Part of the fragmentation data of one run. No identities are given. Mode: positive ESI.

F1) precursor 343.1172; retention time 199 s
341.2096, 7; 263.0940, 2; 227.0666, 3; 225.1199, 4; 215.0332, 2; 182.0588, 8; 181.0568, 100; 171.0717, 6; 167.1155, 3; 164.0870, 5; 163.0825, 48; 161.0658, 4; 156.1443, 3; 155.0755, 3; 153.1007, 3; 153.0622, 6; 149.1019, 2; 140.0518, 12; 137.0659, 5; 131.1317, 2; 130.1272, 13; 125.1014, 2; 125.0646, 3; 123.1203, 3; 123.0854, 4; 119.0889, 2; 109.0697, 2; 106.0424, 5; 105.0746, 2; 105.0381, 45; 99.0485, 2; 97.0333, 4; 95.0547, 3; 93.0752, 2; 81.0715, 2; 81.0370, 3

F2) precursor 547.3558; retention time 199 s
545.2880, 24; 494.2816, 9; 476.2700, 20; 459.2575, 14; 458.2599, 29; 351.2505, 16; 338.1231, 10; 337.1198, 46; 334.2414, 13; 333.2340, 35; 320.1197, 10; 319.1211, 79; 316.2308, 8; 315.2266, 15; 307.1640, 74; 305.1453, 16; 302.1140, 8; 301.1102, 32; 286.1498, 17; 285.1440, 62; 283.1619, 17; 267.1681, 100; 267.1347, 8; 265.1496, 9; 263.0927, 20; 249.1231, 13; 245.0811, 12; 223.1582, 11; 208.0716, 17; 181.0569, 8; 177.1227, 8; 167.0796, 8; 137.0654, 9; 133.0912, 23; 126.0273, 23; 89.0629, 22

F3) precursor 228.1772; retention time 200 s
209.1622, 11; 173.1397, 14; 169.1289, 13; 152.1209, 11; 151.1184, 81; 149.1383, 16; 149.1018, 8; 147.1230, 10; 137.1027, 13; 135.0858, 13; 133.1068, 33; 131.0910, 14; 125.1002, 9; 123.1213, 11; 123.0851, 74; 121.1065, 23; 119.0897, 12; 111.0839, 10; 110.1077, 10; 109.1059, 100; 109.0695, 30; 107.0907, 24; 105.0745, 29; 105.0487, 10; 99.0845, 12; 99.0481, 16; 98.0708, 8; 97.0690, 39; 95.0898, 24; 95.0531, 16; 93.0743, 17; 91.0580, 10; 85.0699, 16; 81.0746, 17; 79.0584, 9; 71.0521, 17

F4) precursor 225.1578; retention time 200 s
223.1398, 9; 209.1615, 11; 203.0657, 10; 173.1386, 12; 169.1279, 10; 162.0389, 16; 151.1187, 89; 149.1384, 30; 145.1076, 9; 137.1024, 18; 135.0859, 24; 133.1057, 36; 131.0912, 19; 127.1168, 9; 123.1213, 23; 123.0859, 84; 121.1051, 27; 119.0907, 23; 111.0856, 13; 109.1058, 100; 109.0690, 31; 107.0902, 34; 107.0528, 10; 105.0739, 42; 105.0389, 15; 99.0841, 20; 99.0480, 21; 97.0686, 37; 95.0890, 32; 95.0530, 20; 93.0746, 31; 91.0590, 29; 85.0695, 22; 81.0741, 20; 79.0583, 17; 71.0539, 24

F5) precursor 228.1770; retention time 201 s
209.1628, 15; 181.0579, 11; 152.1208, 14; 151.1184, 81; 149.1376, 25; 149.1030, 10; 143.0918, 13; 141.0974, 15; 137.1015, 18; 135.0873, 17; 133.1078, 38; 131.0912, 13; 127.1190, 15; 124.0885, 10; 123.1227, 17; 123.0856, 55; 121.1048, 19; 119.0901, 17; 119.0614, 10; 111.0837, 12; 110.1085, 12; 109.1058, 100; 109.0695, 24; 107.0910, 19; 105.0734, 31; 105.0391, 25; 99.0852, 11; 99.0489, 18; 97.0675, 21; 95.0887, 28; 95.0534, 19; 93.0743, 38; 91.0591, 10; 81.0756, 24; 71.0533, 15; 67.0560, 13

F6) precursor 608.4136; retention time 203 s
608.4115, 4; 592.3901, 3; 591.3891, 10; 369.2375, 2; 367.2231, 4; 367.1907, 7; 366.2156, 2; 366.1561, 2; 365.2092, 5; 365.1568, 12; 363.1608, 5; 325.2124, 2; 301.1434, 3; 268.1708, 13; 267.1693, 100; 221.1482, 4; 181.0586, 4; 177.1200, 25; 134.0959, 3; 133.0918, 51; 89.0642, 29; 87.0496, 3

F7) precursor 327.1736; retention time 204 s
325.2120, 16; 301.1451, 21; 283.1337, 12; 247.0958, 19; 229.0851, 12; 221.0807, 5; 215.0671, 4; 211.0738, 4; 205.0847, 5; 203.0681, 12; 201.0522, 3; 197.0565, 4; 185.0562, 10; 177.0485, 3; 175.0830, 4; 167.0476, 3; 164.0855, 3; 163.0822, 20; 159.0401, 5; 151.0814, 11; 149.0654, 3; 145.0718, 9; 138.0686, 7; 137.0654, 100; 135.0862, 10; 133.1060, 3; 133.0707, 19; 131.0544, 18; 125.1008, 3; 123.0859, 3; 122.0414, 5; 121.0697, 4; 109.0675, 3; 107.0539, 3; 105.0752, 6; 103.0592, 8

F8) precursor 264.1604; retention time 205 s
249.1579, 14; 246.1501, 5; 245.1503, 14; 228.1413, 4; 227.1372, 26; 209.1637, 10; 203.0687, 4; 191.1494, 4; 190.1245, 7; 189.1206, 41; 172.1120, 5; 171.1086, 23; 153.0982, 9; 151.1176, 11; 151.0779, 5; 143.1125, 7; 135.0864, 17; 133.1075, 8; 126.1045, 11; 125.1015, 100; 123.0852, 10; 117.0761, 5; 111.0860, 4; 109.1056, 5; 108.0948, 4; 107.0898, 33; 105.0731, 4; 99.0494, 5; 98.1099, 8; 97.1056, 65; 95.0886, 4; 93.0740, 5; 91.0590, 4; 83.0899, 29; 81.0745, 16; 79.0584, 7

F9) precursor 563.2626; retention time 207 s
563.2593, 4; 365.1523, 6; 338.1246, 4; 337.1206, 12; 323.1580, 3; 321.1436, 18; 320.1228, 17; 319.1201, 100; 317.0802, 5; 308.1690, 2; 307.1679, 5; 305.1478, 8; 303.1293, 4; 302.1134, 5; 301.1080, 35; 299.1618, 3; 299.1151, 2; 297.1799, 2; 297.1193, 4; 295.1641, 4; 293.1494, 3; 291.1321, 6; 285.1390, 7; 281.0984, 3; 268.1689, 3; 267.1678, 31; 264.0956, 3; 263.0913, 26; 261.0531, 6; 249.1189, 4; 247.1048, 22; 245.0792, 14; 227.1360, 3; 227.0688, 6; 181.0564, 4; 167.0794, 5

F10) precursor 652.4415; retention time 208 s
652.4393, 4; 635.4143, 7; 369.2382, 4; 367.2242, 8; 367.1883, 4; 365.2097, 3; 365.1500, 2; 353.2105, 5; 352.2005, 3; 351.1957, 6; 339.1921, 3; 339.1266, 4; 338.1228, 20; 337.1752, 3; 337.1199, 100; 308.1692, 5; 307.1661, 20; 267.1723, 2; 177.1192, 13; 175.1022, 2; 133.0919, 23; 131.0746, 3; 89.0635, 15

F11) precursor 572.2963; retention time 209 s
570.3387, 3; 569.3400, 5; 406.2153, 3; 405.2071, 11; 388.2025, 3; 387.1995, 11; 365.1611, 3; 356.1753, 3; 355.1701, 13; 337.1207, 20; 323.1510, 4; 308.1695, 6; 307.1660, 40; 291.1347, 10; 267.1678, 7; 261.1210, 3; 255.1325, 3; 237.1218, 6; 233.1287, 4; 209.1248, 3; 205.0983, 3; 201.1009, 4; 193.0933, 14; 181.0935, 8; 181.0568, 5; 177.0997, 4; 169.0596, 4; 168.0804, 8; 167.0774, 100; 163.0811, 13; 161.0666, 7; 152.0504, 3; 151.0814, 5; 151.0463, 20; 149.0646, 4; 137.0659, 3

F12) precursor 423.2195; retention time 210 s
423.2172, 8; 421.2013, 3; 383.1803, 2; 263.0892, 2; 219.1107, 5; 205.0957, 3; 201.0991, 3; 193.0935, 11; 187.0816, 3; 181.0910, 5; 180.9977, 2; 175.0821, 5; 173.0664, 3; 169.0837, 2; 168.0807, 10; 167.0775, 100; 163.0825, 8; 161.0682, 4; 159.0885, 3; 137.0646, 3; 133.0702, 3; 131.0540, 4; 123.0483, 3; 107.0531, 3

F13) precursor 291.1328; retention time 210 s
291.1327, 100; 263.0924, 16; 245.0804, 35; 227.0686, 7; 213.0534, 7; 209.0565, 7; 205.1319, 5; 189.0533, 7; 171.0485, 5; 153.0941, 5; 151.0809, 5; 135.0865, 9; 127.1152, 6; 125.1009, 10; 125.0664, 5; 109.0700, 6; 105.0742, 8; 97.0702, 7; 95.0911, 6

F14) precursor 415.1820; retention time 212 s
415.1806, 6; 281.1023, 6; 264.0949, 11; 263.0914, 100; 247.0846, 2; 246.0838, 7; 245.0798, 87; 228.0707, 2; 227.0688, 30; 209.0576, 5; 189.0514, 4; 171.0412, 2

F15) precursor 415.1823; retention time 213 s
415.1831, 8; 413.2277, 2; 281.1035, 7; 264.0953, 10; 263.0916, 100; 246.0834, 8; 245.0804, 91; 228.0724, 2; 227.0690, 28; 209.0580, 7; 189.0525, 5

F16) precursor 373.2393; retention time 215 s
245.0816, 5; 212.1810, 13; 211.1795, 65; 194.1711, 7; 193.1680, 70; 189.1212, 7; 179.0794, 8; 175.1557, 45; 165.1714, 12; 153.1324, 6; 151.1551, 34; 151.1178, 22; 149.1399, 12; 149.0675, 11; 137.1030, 36; 137.0654, 6; 136.1255, 5; 135.1224, 100; 135.0865, 5; 133.1065, 31; 125.0994, 10; 123.1221, 10; 123.0859, 18; 121.1055, 8; 119.0904, 15; 113.1003, 5; 111.0867, 8; 110.1083, 7; 109.1064, 81; 109.0697, 9; 107.0902, 13; 97.1062, 6; 95.0900, 16; 89.0640, 8; 85.0689, 6; 81.0740, 8

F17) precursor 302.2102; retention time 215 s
267.1700, 12; 263.0910, 9; 249.1600, 53; 245.0793, 18; 231.1469, 16; 213.1376, 8; 210.1301, 11; 209.1265, 100; 207.1474, 26; 191.1144, 37; 189.1360, 15; 183.1126, 7; 173.1042, 7; 167.1139, 24; 165.0984, 11; 163.1197, 21; 149.1019, 29; 147.1243, 6; 145.1073, 10; 139.0821, 16; 133.1072, 8; 131.0896, 7; 127.0816, 14; 125.1007, 7; 125.0647, 23; 123.0859, 26; 121.1070, 7; 119.0908, 7; 111.0835, 16; 109.0699, 7; 107.0903, 9; 99.0495, 9; 97.0695, 8; 95.0910, 8; 95.0541, 9; 93.0748, 6

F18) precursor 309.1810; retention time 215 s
309.1816, 32; 307.1654, 100; 292.1734, 2; 291.1724, 2; 289.1517, 6; 263.0911, 3; 245.0797, 5; 227.0675, 3; 219.0981, 3; 197.0976, 2; 191.1187, 3; 181.0575, 2; 177.0944, 2; 167.0747, 3; 161.1036, 4; 157.1086, 2; 151.0825, 2; 149.1018, 4; 145.1065, 4; 135.0888, 3; 134.9896, 2; 133.1084, 4; 125.0649, 2; 123.0859, 3; 109.0680, 3; 107.0916, 3; 105.0755, 2; 99.0474, 3; 95.0535, 4; 93.0727, 3

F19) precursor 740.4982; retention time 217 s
740.5021, 23; 723.4620, 11; 570.2677, 10; 555.2808, 11; 554.2699, 10; 453.3030, 7; 445.1364, 9; 429.1697, 8; 425.2359, 10; 423.2126, 14; 409.2325, 14; 407.2326, 9; 397.1925, 8; 395.2199, 7; 385.2059, 7; 383.2158, 9; 383.1713, 8; 381.2078, 11; 365.1469, 12; 361.1797, 8; 353.2097, 9; 319.1207, 8; 307.1847, 8; 301.1191, 7; 221.1493, 13; 181.0593, 18; 177.1189, 50; 167.0748, 7; 133.0920, 100; 131.0757, 9; 89.0639, 45; 87.0478, 17

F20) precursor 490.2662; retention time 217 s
307.1667, 6; 284.1674, 2; 283.1653, 8; 267.1722, 3; 265.1518, 3; 245.1475, 3; 209.1305, 2; 204.0956, 23; 186.0843, 21; 173.1035, 5; 169.0750, 3; 168.0737, 24; 159.0890, 2; 145.0759, 2; 144.0721, 35; 139.0644, 9; 138.0613, 100; 127.0619, 3; 127.0433, 3; 126.0605, 28; 109.0331, 2; 99.0504, 2; 98.0652, 4; 97.0706, 4; 96.0498, 3; 84.0491, 3

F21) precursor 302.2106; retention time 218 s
267.1710, 19; 250.1602, 10; 249.1606, 51; 231.1485, 22; 209.1261, 100; 207.1460, 35; 205.1311, 9; 191.1162, 34; 189.1357, 17; 181.1306, 12; 173.1049, 12; 171.1255, 13; 167.1144, 22; 165.0968, 10; 163.1186, 13; 151.0806, 10; 149.1026, 18; 147.1230, 11; 147.0867, 9; 145.1077, 13; 141.0985, 17; 139.1190, 11; 139.0773, 10; 137.1009, 9; 135.0867, 11; 127.0805, 12; 125.1036, 9; 125.0650, 29; 123.0875, 18; 121.1069, 12; 121.0700, 7; 111.0858, 20; 105.0742, 11; 99.0490, 12; 97.0689, 13; 93.0739, 10

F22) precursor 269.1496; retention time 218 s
267.1698, 100; 267.1375, 16; 249.1588, 19; 245.0803, 14; 215.0323, 10; 209.1273, 26; 207.1467, 9; 205.1171, 9; 204.1106, 20; 197.0179, 9; 191.1154, 17; 189.1344, 12; 173.1044, 16; 168.1111, 9; 159.0884, 8; 150.0997, 35; 149.1022, 36; 147.1266, 9; 145.1070, 15; 143.0928, 14; 139.0816, 12; 133.1069, 8; 131.0914, 13; 129.0752, 10; 125.0665, 29; 123.0867, 15; 121.1067, 13; 121.0701, 18; 119.0894, 8; 107.0907, 18; 105.0731, 10; 99.0475, 20; 97.0695, 16; 95.0913, 10; 95.0535, 13; 93.0743, 18

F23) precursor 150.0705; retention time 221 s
150.0701, 2; 106.0433, 8; 105.0398, 100; 96.0572, 2; 95.0539, 29; 77.0431, 21

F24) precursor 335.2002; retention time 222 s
286.0822, 6; 285.0787, 50; 268.0706, 4; 267.0674, 33; 249.0554, 6; 233.0441, 4; 231.0835, 5; 230.0816, 100; 225.0754, 9; 216.0366, 5; 215.0331, 56; 207.0641, 14; 198.0243, 3; 197.0217, 34; 181.0468, 15; 179.0107, 19; 163.0358, 20; 160.9989, 8; 150.0706, 3; 149.0671, 19; 145.0246, 9; 106.0421, 7; 105.0387, 83; 95.0541, 3

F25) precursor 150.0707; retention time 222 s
106.0434, 9; 105.0402, 100; 95.0541, 28; 77.0431, 21

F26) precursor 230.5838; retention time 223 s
216.0372, 6; 215.0339, 73; 198.0264, 4; 197.0222, 47; 181.0472, 4; 179.0108, 27; 163.0360, 4; 160.9993, 14; 150.0710, 8; 149.0673, 52; 145.0245, 2; 119.0075, 2; 117.0074, 3; 106.0424, 10; 105.0393, 100; 95.0541, 11; 77.0432, 8

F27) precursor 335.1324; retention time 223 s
286.0837, 6; 285.0792, 56; 268.0712, 5; 267.0679, 35; 249.0565, 6; 233.0455, 4; 231.0852, 4; 230.0821, 100; 225.0758, 10; 216.0374, 5; 215.0337, 66; 207.0641, 15; 198.0257, 3; 197.0224, 41; 181.0478, 17; 179.0108, 22; 163.0363, 22; 160.9991, 10; 150.0706, 3; 149.0674, 21; 145.0243, 8; 106.0422, 7; 105.0390, 93; 95.0538, 4; 77.0435, 2

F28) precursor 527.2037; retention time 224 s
343.1204, 2; 325.1082, 6; 199.0699, 4; 186.0933, 2; 185.0903, 23; 182.0622, 11; 181.0585, 100; 155.0779, 4; 154.0695, 3; 153.0623, 9; 140.0539, 3

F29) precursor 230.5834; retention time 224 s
217.0332, 3; 216.0362, 6; 215.0335, 82; 198.0267, 6; 197.0220, 58; 181.0468, 3; 180.0138, 2; 179.0107, 26; 163.0364, 7; 160.9995, 15; 150.0702, 10; 149.0669, 49; 137.0194, 2; 119.0080, 3; 106.0422, 10; 105.0391, 100; 95.0540, 12; 77.0429, 8

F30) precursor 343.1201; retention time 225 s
285.0785, 4; 284.0451, 5; 283.0404, 21; 265.0218, 5; 239.0147, 6; 230.0814, 4; 221.0009, 4; 215.0364, 7; 209.1236, 4; 197.0221, 5; 195.0223, 7; 182.0630, 6; 181.0592, 90; 179.0120, 4; 171.0733, 4; 167.1149, 5; 164.0870, 9; 163.0836, 73; 163.0367, 5; 155.0765, 7; 153.0997, 4; 153.0611, 9; 151.1218, 4; 150.9928, 6; 149.1046, 6; 149.0673, 23; 140.0532, 10; 133.1076, 4; 125.1032, 4; 125.0650, 6; 123.0869, 5; 111.0862, 4; 106.0429, 7; 105.0386, 100; 99.0495, 4; 95.0548, 11

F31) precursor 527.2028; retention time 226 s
343.1178, 3; 325.1081, 8; 321.1833, 2; 319.1660, 3; 199.0702, 5; 186.0936, 3; 185.0894, 28; 182.0620, 11; 181.0585, 100; 155.0777, 4; 154.0686, 5; 153.0636, 7; 140.0540, 2; 126.0275, 3

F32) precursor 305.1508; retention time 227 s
305.1521, 100; 303.1367, 6; 301.1069, 6; 285.0750, 7; 283.0993, 9; 275.1244, 6; 247.1018, 17; 229.0861, 10; 217.0861, 6; 215.0338, 15; 209.1288, 9; 181.1295, 14; 181.0581, 7; 163.1210, 11; 163.0383, 10; 157.0900, 6; 149.1025, 8; 149.0652, 9; 145.1069, 19; 143.0793, 7; 137.0597, 7; 135.0868, 9; 133.1091, 6; 125.1022, 8; 125.0658, 7; 123.0844, 10; 119.0899, 6; 111.0864, 7; 111.0488, 6; 109.1040, 9; 107.0906, 7; 105.0763, 6; 105.0395, 24; 97.0691, 6; 95.0924, 8; 79.0585, 6

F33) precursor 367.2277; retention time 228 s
367.2278, 100; 365.2110, 37; 365.1604, 7; 350.2195, 6; 349.2164, 29; 347.1973, 2; 319.1237, 3; 309.1791, 6; 307.1663, 3; 301.1126, 7; 293.1478, 5; 291.1724, 4; 285.0757, 3; 252.1404, 4; 251.1382, 36; 249.1582, 3; 247.0950, 6; 217.0848, 3; 215.0339, 3; 207.1140, 4; 195.1100, 5; 191.1163, 3; 181.0487, 3; 167.0798, 3; 163.1206, 4; 161.1045, 3; 159.1247, 3; 149.0670, 4; 143.0417, 3; 139.0852, 3; 123.0857, 4; 119.0916, 4; 111.0850, 2; 109.1072, 2; 105.0381, 6; 99.0480, 5

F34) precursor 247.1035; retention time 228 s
215.0328, 20; 197.0213, 19; 191.1133, 9; 181.1299, 27; 181.0431, 7; 179.0108, 13; 163.1197, 37; 163.0350, 12; 160.9989, 9; 153.1341, 41; 149.0664, 10; 147.0875, 7; 145.1073, 26; 135.1231, 56; 135.0860, 9; 133.1078, 7; 131.0918, 18; 121.1078, 15; 119.0901, 13; 117.0756, 18; 111.0856, 16; 111.0493, 100; 109.0713, 13; 107.0896, 19; 105.0724, 13; 105.0387, 42; 99.0488, 9; 97.1063, 10; 97.0697, 10; 95.0903, 10; 93.0742, 17; 91.0598, 12; 83.0901, 10; 83.0529, 24; 81.0735, 9; 79.0588, 10

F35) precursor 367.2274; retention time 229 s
367.2274, 100; 365.2108, 30; 365.1546, 8; 350.2203, 3; 349.2151, 22; 349.1788, 3; 347.2002, 4; 309.1833, 4; 307.1656, 3; 293.1502, 11; 291.1731, 5; 267.0673, 2; 265.1556, 5; 252.1405, 7; 251.1375, 58; 249.1555, 3; 247.0988, 5; 233.1288, 4; 221.1091, 2; 215.0323, 3; 197.0257, 3; 173.1065, 3; 167.0780, 6; 165.0967, 2; 163.0819, 3; 151.0837, 3; 149.0680, 3; 147.1225, 2; 137.1019, 3; 125.1027, 3; 123.0875, 4; 119.0910, 3; 109.0706, 3; 107.0904, 2; 105.0377, 3; 99.0477, 2

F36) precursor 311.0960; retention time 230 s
311.0961, 23; 245.1150, 12; 230.0905, 4; 218.0338, 8; 173.0656, 7; 157.0872, 5; 157.0213, 3; 156.0842, 100; 156.0188, 39; 155.0755, 8; 154.0684, 9; 149.0668, 3; 141.0605, 4; 127.0554, 3; 125.0638, 3; 110.0657, 3; 108.0493, 34; 105.0388, 3; 92.0540, 18

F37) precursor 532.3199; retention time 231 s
480.2898, 6; 479.2876, 17; 478.2867, 49; 461.2779, 21; 460.2748, 67; 354.2694, 14; 353.2636, 48; 352.1738, 6; 336.2582, 28; 335.2525, 100; 325.2678, 5; 323.2007, 5; 323.1621, 15; 318.2453, 7; 317.2423, 21; 307.2589, 7; 293.2371, 5; 253.1693, 11; 237.1720, 5; 235.1594, 12; 233.0882, 6; 229.1690, 9; 227.1535, 17; 225.1758, 9; 223.1577, 7; 211.1571, 11; 208.0736, 20; 199.1570, 14; 197.1441, 7; 185.1428, 7; 181.0565, 7; 173.1394, 5; 159.1254, 8; 133.1061, 6; 131.0915, 11; 126.0278, 49

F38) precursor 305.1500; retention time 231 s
305.1502, 100; 288.2085, 5; 285.0833, 5; 247.0963, 5; 235.0978, 7; 229.0917, 5; 223.1841, 4; 216.0355, 8; 215.0345, 35; 213.0672, 5; 209.0783, 12; 205.0847, 6; 201.0513, 5; 199.0776, 4; 197.0628, 4; 197.0227, 18; 191.0651, 4; 179.0105, 9; 177.1368, 4; 163.1200, 8; 163.0795, 5; 160.9962, 6; 155.0470, 4; 149.1359, 4; 137.0676, 4; 133.1072, 7; 123.0877, 8; 119.0911, 8; 109.0689, 4; 107.0913, 7; 105.0391, 10; 99.0509, 7; 97.0707, 8; 95.0887, 4; 84.9638, 6; 81.0753, 4

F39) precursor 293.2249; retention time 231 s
285.0789, 6; 267.0706, 12; 233.0452, 6; 215.0329, 100; 211.0789, 7; 197.0217, 55; 193.1077, 6; 179.0105, 25; 173.1411, 6; 161.1017, 5; 161.0004, 10; 153.0991, 8; 151.1189, 5; 149.1030, 14; 147.1225, 5; 145.1076, 8; 135.0873, 13; 133.1080, 14; 131.0898, 11; 131.0073, 5; 125.1025, 5; 125.0653, 9; 123.0873, 14; 121.1069, 9; 119.0929, 12; 117.0760, 7; 109.0710, 10; 107.0907, 10; 107.0511, 6; 105.0757, 14; 105.0392, 20; 97.0699, 12; 95.0906, 8; 95.0512, 5; 93.0754, 11; 79.0598, 5

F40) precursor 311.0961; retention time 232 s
311.0962, 16; 245.1150, 11; 230.0909, 4; 218.0337, 7; 173.0664, 8; 157.0872, 6; 157.0219, 3; 156.0843, 100; 156.0188, 40; 155.0760, 8; 154.0687, 11; 141.0601, 4; 127.0561, 4; 125.0646, 3; 110.0652, 3; 109.0530, 2; 108.0495, 37; 93.0586, 2; 92.0540, 23

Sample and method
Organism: Homo sapiens
Mass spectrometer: maXis
Study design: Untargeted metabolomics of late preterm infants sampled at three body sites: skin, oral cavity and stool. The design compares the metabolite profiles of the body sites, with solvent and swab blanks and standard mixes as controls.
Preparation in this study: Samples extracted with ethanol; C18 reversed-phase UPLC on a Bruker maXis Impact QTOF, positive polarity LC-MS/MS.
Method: C18 RP-UPLC maXis Impact positive mode
Material: feces
Clinical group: healthy late preterm infant
Keywords: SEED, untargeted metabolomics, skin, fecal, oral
